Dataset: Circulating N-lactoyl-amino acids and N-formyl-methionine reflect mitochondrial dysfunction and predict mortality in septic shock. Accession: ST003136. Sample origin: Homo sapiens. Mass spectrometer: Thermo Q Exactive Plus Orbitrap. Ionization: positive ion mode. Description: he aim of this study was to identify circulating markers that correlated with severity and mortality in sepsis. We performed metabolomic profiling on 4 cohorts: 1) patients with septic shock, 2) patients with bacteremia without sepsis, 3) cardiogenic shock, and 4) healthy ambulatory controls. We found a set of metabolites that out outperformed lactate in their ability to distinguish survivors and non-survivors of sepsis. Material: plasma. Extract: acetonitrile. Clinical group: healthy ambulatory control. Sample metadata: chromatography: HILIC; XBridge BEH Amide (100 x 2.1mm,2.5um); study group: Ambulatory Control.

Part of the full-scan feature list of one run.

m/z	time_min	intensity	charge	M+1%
155.081	3.45	6.4e4	-	-
97.028	3.45	6.2e4	-	-
152.057	3.45	4.7e4	-	-
196.097	3.45	4.1e4	-	-
351.065	3.45	3.0e4	-	-
271.092	3.47	8.6e5	1	14
100.112	3.47	4.5e5	-	-
181.061	3.47	2.7e5	-	-
159.051	3.47	1.1e5	-	-
120.011	3.47	9.1e4	-	-
79.450	3.47	7.2e4	-	-
156.138	3.47	4.7e4	-	-
251.102	3.47	4.1e4	-	-
190.086	3.47	3.6e4	-	-
139.050	3.49	1.4e5	-	-
259.092	3.49	9.9e4	-	-
179.147	3.49	9.3e4	-	-
318.227	3.49	5.9e4	-	-
122.023	3.49	3.2e4	-	-
870.077	3.49	3.2e4	-	-
88.076	3.51	4.2e5	-	-
665.244	3.51	9.6e4	1	34
150.091	3.51	6.6e4	-	-
361.273	3.51	6.5e4	-	-
105.090	3.51	5.1e4	-	-
87.092	3.51	4.6e4	-	-
224.128	3.51	3.8e4	-	-
223.071	3.51	3.3e4	-	-
603.292	3.53	3.2e5	1	34
621.303	3.53	1.9e5	1	35
200.092	3.53	9.4e4	-	-
605.307	3.53	4.4e4	-	-
206.081	3.53	4.3e4	-	-
220.080	3.53	3.4e4	-	-
377.145	3.53	3.2e4	-	-
163.042	3.56	5.3e5	1	7
258.170	3.56	1.9e5	1	16
102.128	3.56	1.4e5	-	-
133.032	3.56	1.1e5	-	-
110.071	3.56	7.8e4	-	-
